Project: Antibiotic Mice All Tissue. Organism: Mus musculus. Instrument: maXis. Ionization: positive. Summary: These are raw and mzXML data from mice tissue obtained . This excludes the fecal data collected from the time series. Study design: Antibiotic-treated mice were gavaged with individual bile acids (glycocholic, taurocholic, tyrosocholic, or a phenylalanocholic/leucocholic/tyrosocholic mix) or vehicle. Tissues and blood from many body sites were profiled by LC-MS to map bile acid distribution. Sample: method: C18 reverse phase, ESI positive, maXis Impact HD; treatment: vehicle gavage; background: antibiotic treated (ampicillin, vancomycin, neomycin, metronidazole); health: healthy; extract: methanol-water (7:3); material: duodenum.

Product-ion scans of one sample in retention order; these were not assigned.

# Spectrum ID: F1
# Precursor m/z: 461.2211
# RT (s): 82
mass/charge;RelativeIntensity
242.1003;1.00
147.0775;0.26
129.1018;0.17
243.1010;0.16
86.0984;0.13
173.1284;0.12
173.0912;0.12
157.1341;0.11
201.0914;0.10
130.0511;0.10
159.0766;0.09
201.1206;0.08
130.0850;0.08
147.1147;0.08
112.0376;0.08
155.0816;0.07
241.0844;0.07
131.1151;0.07
157.0576;0.07
84.0471;0.06
216.0975;0.06
199.1496;0.06
185.0831;0.06
208.0886;0.05
200.1068;0.05
120.0660;0.05
185.0540;0.05
167.0912;0.05

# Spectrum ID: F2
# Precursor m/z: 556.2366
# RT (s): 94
mass/charge;RelativeIntensity
110.0722;1.00
195.0859;0.30
556.2404;0.22
425.1372;0.14
111.0753;0.12
167.0925;0.11
136.0786;0.10
156.0692;0.09
201.1227;0.08
230.1353;0.08
443.1390;0.07
181.0648;0.07
310.1091;0.07
186.1064;0.06
194.1076;0.06
292.1033;0.06
201.0836;0.06
148.0757;0.06
172.1089;0.06
138.0701;0.05
198.0874;0.05
243.1068;0.05
301.1535;0.05
169.0567;0.05
163.0400;0.05
231.1007;0.05
129.0857;0.05
213.0859;0.05

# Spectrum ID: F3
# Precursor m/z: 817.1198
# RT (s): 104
mass/charge;RelativeIntensity
622.0284;1.00
196.0941;0.77
179.0693;0.50
137.0576;0.23
136.0747;0.20
197.0968;0.09
623.0368;0.08
179.0370;0.07
624.0458;0.06
138.0664;0.05
180.0694;0.05
216.0943;0.04

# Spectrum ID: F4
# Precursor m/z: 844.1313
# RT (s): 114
mass/charge;RelativeIntensity
622.0294;1.00
623.0351;0.17
621.9683;0.11
223.1097;0.10
166.0901;0.08
624.0156;0.04
177.1010;0.04

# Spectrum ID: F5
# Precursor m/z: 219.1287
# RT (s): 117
mass/charge;RelativeIntensity
110.0709;1.00
156.0781;0.53
111.0751;0.13
120.0794;0.08
162.1017;0.07
93.0445;0.06
95.0578;0.05

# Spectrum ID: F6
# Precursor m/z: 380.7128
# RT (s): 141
mass/charge;RelativeIntensity
252.0719;1.00
234.0625;0.12
162.0779;0.10
188.0571;0.09
192.0496;0.08
206.0674;0.06
136.0617;0.05

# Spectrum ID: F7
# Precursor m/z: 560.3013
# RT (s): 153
mass/charge;RelativeIntensity
186.0872;1.00
201.1250;0.33
285.1538;0.30
86.0979;0.28
244.0941;0.27
199.1089;0.25
129.1044;0.24
215.1373;0.24
201.0860;0.23
187.1055;0.22
187.0760;0.22
244.1371;0.21
171.1113;0.20
101.0709;0.20
147.0759;0.18
226.0805;0.17
155.0821;0.17
213.0863;0.17
102.0565;0.16
245.1134;0.16
185.0880;0.16
302.1296;0.15
227.1009;0.15
110.0691;0.14
229.1147;0.14
197.1285;0.14
286.1349;0.13
183.1120;0.13

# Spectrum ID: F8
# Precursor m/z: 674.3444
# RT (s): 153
mass/charge;RelativeIntensity
674.3465;1.00
371.1880;0.38
185.1292;0.33
204.1334;0.31
187.1093;0.27
215.1354;0.26
258.1054;0.25
129.1028;0.24
187.0705;0.23
303.2029;0.21
186.1243;0.19
230.1149;0.19
147.0765;0.17
357.1811;0.16
231.0965;0.15
315.1262;0.14
217.1188;0.13
489.2624;0.13
267.1105;0.12
326.1630;0.12
327.1694;0.12
243.1321;0.12
244.1314;0.12
227.1077;0.11
442.2749;0.11
185.0913;0.11
186.0843;0.10
260.1617;0.10

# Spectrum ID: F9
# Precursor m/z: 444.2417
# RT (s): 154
mass/charge;RelativeIntensity
217.1187;1.00
186.1239;0.47
230.1135;0.31
229.1523;0.30
129.1011;0.27
203.1013;0.26
186.0867;0.26
201.1233;0.24
216.0972;0.21
187.0705;0.19
171.1124;0.18
173.0944;0.17
86.0966;0.16
201.0872;0.15
218.1197;0.14
159.0757;0.13
258.1436;0.13
168.0784;0.13
141.0661;0.12
199.1761;0.12
213.0901;0.11
231.1082;0.11
187.1410;0.11
229.1279;0.10
228.1355;0.10
215.1403;0.10
276.1578;0.10
155.0800;0.10

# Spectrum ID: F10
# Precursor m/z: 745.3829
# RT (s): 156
mass/charge;RelativeIntensity
745.3879;1.00
258.1106;0.17
203.0999;0.17
361.1730;0.16
743.3624;0.13
157.1324;0.12
147.0758;0.12
228.1301;0.11
329.1790;0.10
329.1466;0.09
227.1036;0.09
472.2387;0.09
244.1272;0.09
199.0761;0.09
245.0761;0.08
275.1732;0.08
279.1367;0.08
201.1269;0.08
328.1547;0.08
129.1019;0.08
217.0756;0.08
254.1133;0.08
258.1413;0.08
186.0731;0.07
187.1073;0.07
261.1418;0.07
326.1699;0.07
402.2307;0.07

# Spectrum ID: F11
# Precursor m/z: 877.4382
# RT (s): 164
mass/charge;RelativeIntensity
877.4359;1.00
663.3055;0.26
635.3123;0.17
352.1990;0.12
707.3344;0.11
493.1991;0.10
664.3178;0.10
630.2764;0.10
356.1474;0.09
359.1622;0.08
248.1208;0.07
874.4523;0.07
244.1237;0.06
875.4337;0.06
526.2443;0.06
229.1525;0.06
529.2581;0.06
632.2900;0.06
334.1914;0.05
636.3340;0.05
481.2425;0.05
875.3532;0.05
372.1826;0.05
215.1433;0.05
156.0770;0.05
708.3445;0.05
261.1392;0.05
415.1908;0.05

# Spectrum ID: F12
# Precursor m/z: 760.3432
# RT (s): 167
mass/charge;RelativeIntensity
760.3492;1.00
249.1110;0.18
326.1705;0.14
377.2060;0.14
478.2530;0.12
454.2298;0.11
129.1017;0.10
758.4077;0.09
213.0876;0.08
757.4168;0.08
757.3747;0.07
185.0910;0.05
455.2347;0.04
343.2025;0.04
686.8205;0.04
148.0635;0.04
244.1238;0.04
756.3834;0.04
217.1220;0.04
751.8386;0.04
608.3820;0.04
499.2580;0.04
752.3367;0.04
327.1752;0.04
203.1037;0.03
465.2785;0.03
710.2994;0.03
741.3694;0.03

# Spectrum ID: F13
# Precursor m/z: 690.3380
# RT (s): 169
mass/charge;RelativeIntensity
244.0919;1.00
231.0986;0.78
203.1019;0.74
474.1837;0.71
171.1470;0.57
215.1389;0.54
363.1439;0.47
346.1237;0.41
199.1409;0.36
201.1236;0.32
244.1281;0.32
217.0762;0.32
373.1386;0.28
229.1163;0.28
293.1084;0.28
573.2446;0.27
213.0828;0.27
187.0752;0.26
344.1552;0.26
258.1048;0.25
328.1802;0.25
246.1452;0.25
343.1577;0.24
173.1279;0.23
129.1026;0.22
147.0757;0.21
298.1350;0.20
478.1880;0.20

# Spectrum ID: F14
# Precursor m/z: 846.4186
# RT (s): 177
mass/charge;RelativeIntensity
846.4241;1.00
372.1744;0.82
248.1224;0.51
243.1306;0.48
607.2343;0.38
362.1685;0.36
700.3490;0.31
475.2516;0.30
344.1600;0.29
215.1382;0.28
345.1438;0.25
458.2245;0.24
587.2667;0.23
230.1083;0.22
485.2580;0.21
828.4037;0.21
228.1368;0.21
599.2990;0.19
244.1283;0.17
701.3665;0.17
357.1792;0.17
829.4317;0.17
440.2052;0.14
486.2106;0.14
502.2024;0.14
608.2318;0.14
457.2430;0.13
339.1703;0.13

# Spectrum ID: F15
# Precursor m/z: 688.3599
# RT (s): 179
mass/charge;RelativeIntensity
314.1793;1.00
243.1078;0.88
688.3588;0.56
342.1767;0.42
569.3006;0.40
541.3091;0.40
551.2905;0.36
228.1319;0.31
456.2168;0.30
438.2113;0.28
297.1571;0.27
371.2047;0.25
357.1469;0.23
215.1156;0.22
215.1375;0.22
311.1701;0.20
428.2252;0.18
410.2363;0.18
354.1776;0.17
300.1327;0.17
542.3082;0.16
240.1336;0.16
244.1120;0.16
315.1808;0.16
198.0872;0.16
356.2281;0.16
271.1382;0.15
299.2056;0.15

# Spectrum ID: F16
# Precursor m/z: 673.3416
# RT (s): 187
mass/charge;RelativeIntensity
217.1168;1.00
203.1009;0.28
286.1734;0.24
227.1029;0.22
201.1212;0.22
328.1839;0.20
243.1360;0.17
357.2102;0.17
197.1266;0.17
268.1631;0.17
229.1156;0.16
199.1080;0.15
215.1042;0.15
230.1130;0.15
229.1535;0.14
171.1122;0.13
244.1250;0.13
357.1703;0.13
344.1593;0.13
215.1402;0.12
339.1989;0.12
258.1085;0.12
228.1318;0.12
457.2331;0.11
187.0690;0.11
211.1469;0.11
329.1828;0.11
187.1462;0.11

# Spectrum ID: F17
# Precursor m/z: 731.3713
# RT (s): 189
mass/charge;RelativeIntensity
215.1382;1.00
230.1127;0.92
274.1034;0.73
229.1537;0.61
403.1451;0.28
344.1786;0.26
326.1706;0.25
316.1552;0.24
731.3798;0.23
398.1975;0.23
387.1855;0.23
258.1075;0.22
155.0789;0.20
516.2264;0.20
147.0771;0.18
300.1529;0.18
101.0692;0.18
197.1340;0.18
242.1497;0.18
316.1179;0.17
209.0900;0.17
199.1072;0.17
229.1169;0.17
243.1323;0.16
185.0944;0.16
169.0957;0.15
171.1158;0.15
244.0963;0.14

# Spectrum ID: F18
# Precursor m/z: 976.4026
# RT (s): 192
mass/charge;RelativeIntensity
774.3130;1.00
976.4003;0.96
532.1843;0.36
775.3089;0.34
757.2824;0.28
203.1003;0.23
645.2683;0.21
758.2868;0.19
628.2352;0.18
746.3130;0.15
187.1052;0.14
374.1735;0.13
244.1383;0.13
185.0908;0.12
776.3193;0.11
418.1443;0.11
358.1453;0.11
756.3057;0.11
243.1337;0.11
488.2719;0.11
617.2728;0.11
332.1494;0.11
741.2644;0.10
647.2755;0.10
434.2061;0.10
533.2771;0.10
204.0861;0.10
439.1581;0.09

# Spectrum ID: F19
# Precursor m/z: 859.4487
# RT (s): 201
mass/charge;RelativeIntensity
859.4504;1.00
600.2927;0.43
713.3859;0.42
501.2339;0.23
583.2751;0.23
487.2125;0.20
714.3716;0.17
572.3055;0.16
601.2953;0.16
357.1792;0.15
696.3658;0.15
388.1443;0.14
260.1549;0.13
229.1570;0.13
358.1747;0.12
483.2292;0.10
484.2082;0.10
614.3173;0.10
555.2758;0.09
527.2831;0.08
488.2084;0.08
582.2855;0.08
243.1267;0.08
842.4525;0.08
414.2024;0.08
597.2883;0.08
610.2839;0.07
856.4524;0.07

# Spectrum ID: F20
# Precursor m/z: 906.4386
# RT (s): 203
mass/charge;RelativeIntensity
906.4376;1.00
674.2976;0.57
656.2869;0.44
787.3806;0.42
416.1763;0.40
527.2408;0.31
769.3662;0.28
545.2549;0.25
638.2678;0.22
516.2250;0.20
706.3239;0.19
401.2015;0.18
635.2882;0.18
788.3773;0.18
657.2959;0.18
675.2980;0.17
403.1470;0.17
888.4225;0.16
201.1245;0.15
385.1342;0.14
587.2694;0.13
288.1189;0.13
173.1251;0.13
474.1794;0.12
387.1837;0.11
345.1385;0.11
569.2529;0.11
233.1466;0.10

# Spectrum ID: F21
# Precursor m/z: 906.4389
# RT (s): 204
mass/charge;RelativeIntensity
906.4400;1.00
656.2867;0.44
787.3828;0.41
674.2989;0.38
545.2542;0.32
638.2776;0.23
769.3716;0.23
416.1773;0.22
401.2008;0.21
527.2498;0.19
516.2263;0.19
288.1198;0.18
675.2994;0.18
706.3234;0.16
657.2919;0.16
788.3880;0.16
403.1422;0.15
635.2849;0.15
888.4313;0.15
201.1225;0.13
587.2690;0.13
270.1079;0.13
474.1820;0.12
509.2384;0.12
387.1801;0.11
456.1726;0.10
444.2076;0.10
759.3879;0.10

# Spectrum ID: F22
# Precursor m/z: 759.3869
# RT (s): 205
mass/charge;RelativeIntensity
571.3073;1.00
369.1723;0.34
572.3075;0.34
759.3959;0.26
429.1960;0.18
370.1825;0.16
187.1100;0.16
155.0808;0.15
482.2604;0.15
254.1461;0.15
243.1326;0.15
343.1574;0.14
147.0755;0.13
757.4233;0.12
201.1251;0.12
670.3441;0.12
244.1307;0.10
215.1367;0.10
228.1364;0.10
229.1190;0.10
229.1520;0.09
454.2670;0.09
272.1721;0.09
171.1146;0.09
187.0714;0.09
201.0817;0.08
430.2086;0.08
213.0858;0.08

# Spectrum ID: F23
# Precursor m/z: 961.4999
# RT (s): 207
mass/charge;RelativeIntensity
961.5029;1.00
713.3839;0.54
600.3009;0.47
841.4291;0.24
714.3897;0.22
501.2288;0.22
487.2155;0.18
696.3553;0.18
601.2956;0.15
614.3120;0.15
583.2734;0.14
532.2365;0.14
842.4421;0.14
361.2044;0.14
715.3853;0.10
824.4279;0.10
685.3788;0.10
248.1269;0.10
572.3007;0.10
942.4789;0.09
695.3597;0.09
474.2890;0.09
697.3496;0.09
959.4457;0.08
527.2819;0.08
943.4748;0.08
187.1062;0.07
388.1512;0.07

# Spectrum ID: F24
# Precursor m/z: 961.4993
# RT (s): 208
mass/charge;RelativeIntensity
961.5052;1.00
713.3852;0.76
532.2389;0.64
600.3037;0.56
841.4423;0.50
714.4035;0.42
501.2395;0.39
601.2991;0.39
484.2084;0.32
696.3672;0.28
824.4276;0.27
583.2793;0.26
487.2057;0.26
614.3131;0.25
942.4880;0.24
358.1706;0.23
229.1584;0.23
474.2517;0.23
187.1098;0.22
230.1082;0.22
544.2239;0.21
502.2157;0.20
555.2582;0.20
522.2152;0.18
685.3885;0.18
248.1219;0.17
655.3361;0.17
414.1938;0.15

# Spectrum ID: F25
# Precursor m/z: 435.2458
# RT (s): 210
mass/charge;RelativeIntensity
120.0798;1.00
263.1380;0.68
212.1005;0.65
171.1133;0.58
266.1502;0.55
143.1178;0.54
129.1035;0.43
256.1809;0.43
116.0713;0.40
110.0727;0.35
227.1051;0.34
201.1228;0.34
410.2513;0.34
244.1641;0.31
213.0859;0.30
159.0768;0.30
156.0737;0.30
219.1124;0.28
199.1066;0.27
205.1188;0.22
166.0848;0.22
205.0948;0.21
187.1083;0.20
203.1171;0.20
185.1668;0.20
244.1313;0.20
239.1435;0.19
215.1351;0.19

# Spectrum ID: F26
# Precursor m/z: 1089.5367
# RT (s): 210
mass/charge;RelativeIntensity
1089.5388;1.00
729.3353;0.20
842.4247;0.19
843.4360;0.15
474.3028;0.15
970.4874;0.14
825.4131;0.14
712.3286;0.12
616.2534;0.10
589.3292;0.09
655.3214;0.09
374.2229;0.08
730.3374;0.08
824.4159;0.07
501.2236;0.07
617.3239;0.07
748.3470;0.07
1086.4905;0.07
614.3130;0.07
701.2376;0.07
446.2484;0.07
598.2518;0.06
404.2266;0.06
826.4255;0.06
861.4283;0.06
805.3427;0.06
604.3158;0.06
215.1414;0.06

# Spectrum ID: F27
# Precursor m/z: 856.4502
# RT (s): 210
mass/charge;RelativeIntensity
856.4506;1.00
628.3063;0.94
229.1539;0.48
629.3060;0.38
443.2297;0.36
610.3005;0.35
600.3080;0.21
415.2329;0.20
611.2797;0.20
854.4164;0.13
517.2678;0.12
444.2219;0.12
315.1700;0.12
385.2188;0.11
583.3195;0.11
455.2178;0.11
839.4341;0.11
330.1342;0.11
230.1565;0.11
397.2182;0.11
501.2519;0.11
398.2025;0.10
414.2351;0.10
497.2083;0.10
472.2591;0.10
440.2375;0.10
557.2603;0.10
612.2674;0.10

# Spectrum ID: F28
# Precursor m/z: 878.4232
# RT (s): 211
mass/charge;RelativeIntensity
431.2133;1.00
878.4255;0.90
448.2172;0.42
432.2124;0.29
545.2606;0.25
413.2016;0.23
449.2156;0.15
314.1332;0.13
420.2263;0.13
136.0745;0.12
335.1351;0.12
403.1970;0.12
660.2906;0.11
334.1715;0.11
213.0876;0.11
528.2413;0.10
219.1316;0.09
428.1774;0.08
761.3472;0.08
278.1073;0.08
433.2191;0.07
250.1163;0.07
527.2465;0.07
546.2717;0.07
860.4169;0.06
296.1281;0.06
212.1053;0.06
546.2443;0.05

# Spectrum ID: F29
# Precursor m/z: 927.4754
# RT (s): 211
mass/charge;RelativeIntensity
471.2537;1.00
927.4756;0.81
472.2516;0.31
781.4111;0.30
212.1018;0.27
586.2894;0.21
668.3192;0.17
260.1591;0.16
147.0782;0.16
782.4091;0.13
325.1886;0.12
243.1326;0.11
925.3699;0.11
215.1359;0.11
587.3030;0.10
785.3663;0.09
685.3495;0.09
143.1161;0.09
637.3041;0.09
458.2277;0.09
540.3029;0.08
326.1749;0.08
358.1516;0.08
263.1084;0.08
277.1196;0.08
686.3400;0.07
244.1276;0.07
346.1784;0.07

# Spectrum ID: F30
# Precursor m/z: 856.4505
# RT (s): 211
mass/charge;RelativeIntensity
628.3029;1.00
856.4572;0.75
229.1539;0.64
629.3119;0.36
517.2734;0.30
415.2348;0.30
610.3025;0.29
668.3806;0.27
443.2199;0.21
204.0860;0.20
500.2465;0.18
357.2068;0.18
425.2130;0.17
853.4029;0.16
147.0761;0.16
228.1337;0.16
555.2745;0.16
611.2672;0.15
187.1061;0.15
413.2171;0.14
611.3209;0.14
217.1238;0.13
501.2477;0.13
600.3141;0.12
510.2776;0.12
854.4764;0.12
199.1080;0.12
670.3842;0.12

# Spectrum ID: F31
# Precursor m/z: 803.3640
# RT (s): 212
mass/charge;RelativeIntensity
558.2502;1.00
559.2484;0.29
801.4339;0.22
384.1497;0.16
800.4307;0.14
483.2196;0.11
560.2617;0.07
558.1864;0.07
717.3545;0.07
289.1486;0.07
799.4592;0.07
801.3389;0.06
455.2227;0.06
388.2888;0.06
576.2700;0.05
244.1295;0.05
204.0899;0.05
329.1942;0.05
345.1476;0.05
717.8602;0.05
571.3441;0.05
671.3454;0.04
484.2302;0.04
602.2648;0.04

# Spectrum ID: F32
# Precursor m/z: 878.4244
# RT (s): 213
mass/charge;RelativeIntensity
431.2126;1.00
878.4233;0.73
448.2217;0.26
413.2003;0.15
545.2603;0.14
449.2145;0.14
217.0801;0.13
876.4304;0.12
201.1251;0.12
420.2216;0.12
213.0859;0.11
875.4446;0.10
432.2108;0.10
183.1133;0.09
514.2487;0.09
215.1359;0.09
515.3046;0.08
628.3398;0.08
660.3060;0.07
433.2238;0.07
412.2159;0.07
708.3240;0.07
383.1931;0.07
546.2656;0.07
331.1659;0.07
136.0787;0.07
860.3916;0.06
383.2419;0.06

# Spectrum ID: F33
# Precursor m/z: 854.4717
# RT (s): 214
mass/charge;RelativeIntensity
668.3737;1.00
555.2853;0.49
854.4696;0.40
669.3727;0.33
651.3496;0.30
538.2603;0.30
628.3087;0.18
510.2675;0.15
229.1530;0.14
670.3409;0.14
652.3498;0.14
527.2948;0.14
556.2938;0.12
623.3553;0.11
341.2187;0.11
442.2032;0.11
539.2640;0.11
243.1068;0.10
187.1089;0.10
640.3796;0.10
200.1028;0.10
229.1186;0.09
443.2223;0.09
469.2742;0.08
427.2297;0.08
314.1460;0.08
155.0826;0.08
523.2853;0.07

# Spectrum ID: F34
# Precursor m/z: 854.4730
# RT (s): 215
mass/charge;RelativeIntensity
668.3715;1.00
555.2888;0.57
538.2639;0.39
651.3469;0.35
669.3744;0.27
854.4739;0.22
556.2900;0.21
652.3506;0.17
187.1059;0.16
228.1337;0.16
640.3762;0.14
527.2916;0.14
425.1797;0.13
328.1635;0.10
539.2612;0.10
442.2047;0.10
510.2696;0.10
623.3467;0.09
356.1919;0.09
314.1455;0.09
341.2168;0.09
523.2870;0.09
427.2310;0.08
540.3155;0.08
557.2989;0.08
300.1843;0.07
467.2322;0.07
469.2732;0.07

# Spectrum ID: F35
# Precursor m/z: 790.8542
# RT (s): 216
mass/charge;RelativeIntensity
245.1133;1.00
788.4247;0.40
790.8572;0.27
787.4303;0.22
272.1585;0.15
589.2991;0.11
572.2559;0.09
201.1276;0.09
204.0847;0.08
246.1115;0.07
473.2513;0.07
387.1881;0.07
86.0977;0.07
402.1834;0.06
555.2826;0.06
330.1844;0.06
643.3318;0.06
346.1630;0.05
531.3260;0.05
564.2030;0.05
313.1919;0.05
472.2207;0.05
571.2626;0.05
464.2620;0.05
136.0726;0.05
700.3551;0.05
601.3403;0.05
488.2478;0.05

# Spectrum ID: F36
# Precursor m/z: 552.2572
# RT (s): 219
mass/charge;RelativeIntensity
136.0742;1.00
279.0965;0.47
156.0746;0.44
251.1011;0.29
255.1412;0.24
110.0703;0.12
245.0713;0.11
201.1201;0.11
120.0795;0.10
129.1029;0.10
203.0957;0.10
252.1059;0.09
137.0772;0.09
157.0805;0.08
233.0907;0.08
217.0810;0.07
229.1457;0.07
408.1529;0.07
226.1170;0.07
101.0687;0.07
146.1697;0.07
171.1093;0.07
215.1402;0.07
185.0937;0.07
311.1295;0.06
169.0895;0.06
229.1195;0.06
199.0721;0.06

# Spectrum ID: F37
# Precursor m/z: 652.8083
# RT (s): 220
mass/charge;RelativeIntensity
129.1015;1.00
652.8106;0.87
244.1307;0.72
226.1179;0.52
276.1540;0.29
361.1685;0.24
355.1571;0.24
331.1615;0.21
295.1277;0.19
258.1430;0.19
147.1140;0.18
389.2424;0.17
130.0871;0.16
650.3440;0.15
277.1208;0.14
227.0678;0.13
373.1747;0.13
544.2086;0.13
243.1288;0.13
589.3278;0.12
240.1358;0.12
187.1084;0.11
217.0829;0.11
299.1742;0.11
136.0760;0.10
245.1334;0.10
175.1204;0.10
229.1200;0.10

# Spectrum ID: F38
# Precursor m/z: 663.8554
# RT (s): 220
mass/charge;RelativeIntensity
373.2224;1.00
229.1182;0.72
661.3648;0.53
242.1501;0.44
272.1713;0.32
447.2223;0.31
660.3502;0.30
486.3058;0.27
258.1111;0.26
358.1584;0.23
457.2118;0.21
286.1716;0.21
342.2037;0.21
201.1274;0.21
229.1535;0.21
129.1040;0.20
228.1335;0.20
332.1624;0.20
435.1940;0.19
448.2386;0.19
279.1259;0.19
384.2297;0.17
243.1325;0.17
244.1255;0.17
263.1428;0.17
373.1295;0.17
147.0776;0.16
187.1404;0.16

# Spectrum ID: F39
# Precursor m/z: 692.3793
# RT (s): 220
mass/charge;RelativeIntensity
413.1680;1.00
342.1275;0.74
431.1830;0.48
360.1410;0.40
203.1016;0.38
240.1365;0.35
260.1237;0.33
689.4279;0.27
373.2077;0.25
414.1728;0.24
241.0803;0.23
242.1145;0.20
217.0820;0.19
345.2129;0.19
690.3765;0.17
343.1310;0.17
472.2729;0.16
330.1645;0.16
689.3388;0.16
259.0889;0.13
479.2601;0.13
156.0784;0.13
171.1118;0.12
257.1261;0.12
175.1076;0.10
672.2914;0.10
429.2256;0.08
454.2711;0.08

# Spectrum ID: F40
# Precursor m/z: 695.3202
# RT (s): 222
mass/charge;RelativeIntensity
260.1240;1.00
373.2097;0.77
345.2116;0.72
692.3717;0.62
203.1026;0.58
695.3217;0.54
472.2766;0.50
242.1121;0.37
175.1084;0.31
693.3724;0.29
693.3154;0.24
444.2823;0.20
493.1865;0.19
257.1228;0.19
413.1643;0.19
272.1572;0.18
374.2095;0.17
672.2977;0.17
429.2319;0.15
413.2115;0.15
454.2682;0.13
359.1894;0.12
330.1633;0.11
346.2199;0.11
342.1263;0.11
585.2674;0.10
143.1154;0.10
327.2099;0.10

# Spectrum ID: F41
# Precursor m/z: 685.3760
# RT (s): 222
mass/charge;RelativeIntensity
200.1047;1.00
538.2654;0.98
417.2349;0.89
388.1851;0.86
555.2902;0.76
425.1773;0.74
685.3773;0.73
472.2361;0.72
668.3744;0.66
683.3519;0.55
442.2046;0.46
230.1171;0.44
539.2623;0.41
217.1268;0.35
556.2878;0.34
328.1658;0.34
651.3488;0.31
669.3734;0.31
286.1744;0.29
314.1421;0.29
356.2093;0.29
527.2925;0.27
243.1118;0.27
682.3142;0.27
447.2589;0.26
470.2634;0.25
426.1847;0.24
457.2462;0.23

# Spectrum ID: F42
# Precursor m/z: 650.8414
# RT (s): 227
mass/charge;RelativeIntensity
185.1274;1.00
157.1329;0.70
650.8394;0.54
240.0987;0.37
246.1796;0.36
314.1714;0.34
375.2236;0.26
422.1592;0.25
258.1041;0.25
147.1128;0.25
488.3070;0.23
442.2314;0.23
513.2705;0.21
215.1376;0.17
243.1306;0.15
331.2000;0.13
558.7801;0.13
158.1366;0.13
147.0762;0.12
293.1103;0.11
186.1306;0.11
129.1011;0.10
494.2587;0.09
550.2762;0.09
315.1761;0.09
627.3065;0.09
559.2850;0.09
485.2651;0.08

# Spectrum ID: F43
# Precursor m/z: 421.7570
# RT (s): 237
mass/charge;RelativeIntensity
199.1797;1.00
129.1022;0.83
228.1336;0.46
389.2133;0.46
200.1383;0.44
86.0960;0.43
204.1344;0.35
186.0858;0.27
315.1640;0.26
201.1202;0.26
120.0792;0.25
227.1738;0.25
110.0709;0.24
175.1185;0.21
244.1638;0.19
187.1096;0.19
272.1667;0.17
147.1141;0.16
341.2133;0.16
215.1402;0.15
183.1449;0.14
156.0742;0.14
229.1127;0.14
332.1847;0.13
283.1380;0.13
130.0867;0.13
197.1269;0.12
213.0876;0.12

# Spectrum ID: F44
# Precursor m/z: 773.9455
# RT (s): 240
mass/charge;RelativeIntensity
480.2758;1.00
481.2788;0.29
498.2869;0.22
462.2676;0.21
482.2764;0.09
516.2924;0.08
499.2899;0.06
463.2657;0.05

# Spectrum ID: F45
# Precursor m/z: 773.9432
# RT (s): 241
mass/charge;RelativeIntensity
480.2757;1.00
481.2784;0.28
498.2859;0.21
462.2659;0.18
516.2979;0.09
482.2782;0.08
499.2887;0.06
463.2697;0.06

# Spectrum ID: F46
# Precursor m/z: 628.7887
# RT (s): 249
mass/charge;RelativeIntensity
216.0975;1.00
126.0206;0.21
522.2733;0.20
462.2548;0.20
480.2632;0.18
227.1790;0.14
105.0652;0.14
188.0928;0.14
328.1024;0.14
345.1489;0.13
185.1543;0.13
235.1102;0.13
361.1739;0.12
199.1474;0.12
337.2571;0.12
181.0631;0.11
217.1029;0.11
279.1438;0.10
209.1316;0.10
245.1271;0.10
278.1469;0.10
286.1392;0.10
247.0977;0.10
187.1020;0.09
130.0843;0.09
278.1716;0.09
425.2417;0.09
147.1109;0.09

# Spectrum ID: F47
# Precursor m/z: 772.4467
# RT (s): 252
mass/charge;RelativeIntensity
480.2746;1.00
481.2765;0.24
498.2866;0.22
462.2635;0.20
126.0220;0.08
516.2969;0.06
463.2690;0.06
482.2784;0.06
499.2924;0.05
514.8041;0.05

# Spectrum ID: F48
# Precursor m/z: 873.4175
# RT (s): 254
mass/charge;RelativeIntensity
572.2159;1.00
501.1808;0.70
643.2578;0.67
388.0992;0.49
480.2714;0.39
473.1829;0.25
573.2266;0.24
502.1801;0.21
644.2548;0.20
462.2621;0.16
126.0239;0.14
256.1669;0.13
231.1662;0.12
389.1001;0.11
756.3299;0.11
231.0612;0.11
273.0692;0.11
158.0413;0.10
474.1927;0.09
481.2753;0.08
502.2622;0.08
300.1529;0.08
645.2611;0.08
229.1175;0.07
185.1252;0.07
539.2831;0.07
244.1148;0.07
355.2591;0.06

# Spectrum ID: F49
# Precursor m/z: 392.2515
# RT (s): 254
mass/charge;RelativeIntensity
120.0798;1.00
110.0704;0.70
129.1019;0.40
156.0761;0.36
103.0513;0.20
169.1315;0.19
186.0913;0.18
84.0821;0.17
111.0719;0.16
86.0944;0.16
207.1102;0.14
84.0464;0.13
159.0879;0.12
143.1148;0.11
130.0620;0.11
231.1125;0.11
197.1004;0.10
254.1380;0.10
203.1147;0.10
225.1022;0.10
130.0871;0.09
121.0853;0.09
162.0937;0.09
212.1073;0.09
167.0918;0.07
176.1169;0.07
246.0983;0.07
163.0826;0.07

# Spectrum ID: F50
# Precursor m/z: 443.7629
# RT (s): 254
mass/charge;RelativeIntensity
177.0542;1.00
129.1011;0.36
145.0265;0.26
178.0571;0.19
86.0960;0.15
265.1552;0.14
110.0711;0.12
120.0790;0.10
136.0734;0.10
181.0938;0.09
199.1799;0.09
185.0909;0.09
132.0999;0.08
146.0321;0.08
156.0728;0.08
266.1574;0.08
197.1261;0.07
187.1030;0.07
157.0944;0.07
143.1177;0.06
255.1418;0.06
185.1614;0.06
201.1191;0.06
213.1046;0.06
212.1025;0.06
213.1630;0.06
175.1168;0.05
84.0790;0.05

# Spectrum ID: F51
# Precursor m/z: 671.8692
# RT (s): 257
mass/charge;RelativeIntensity
185.1614;1.00
565.7928;0.81
480.2722;0.58
566.2943;0.56
213.1558;0.55
147.0759;0.53
496.2683;0.41
229.1514;0.41
227.1013;0.36
460.2424;0.27
229.1164;0.26
129.1009;0.26
217.1321;0.24
337.2449;0.24
199.1780;0.23
478.2565;0.23
669.8062;0.22
197.1281;0.22
462.2603;0.21
120.0784;0.21
221.0941;0.20
169.1307;0.20
86.0946;0.20
228.1003;0.20
201.1235;0.19
245.1296;0.18
458.2350;0.18
201.0844;0.18
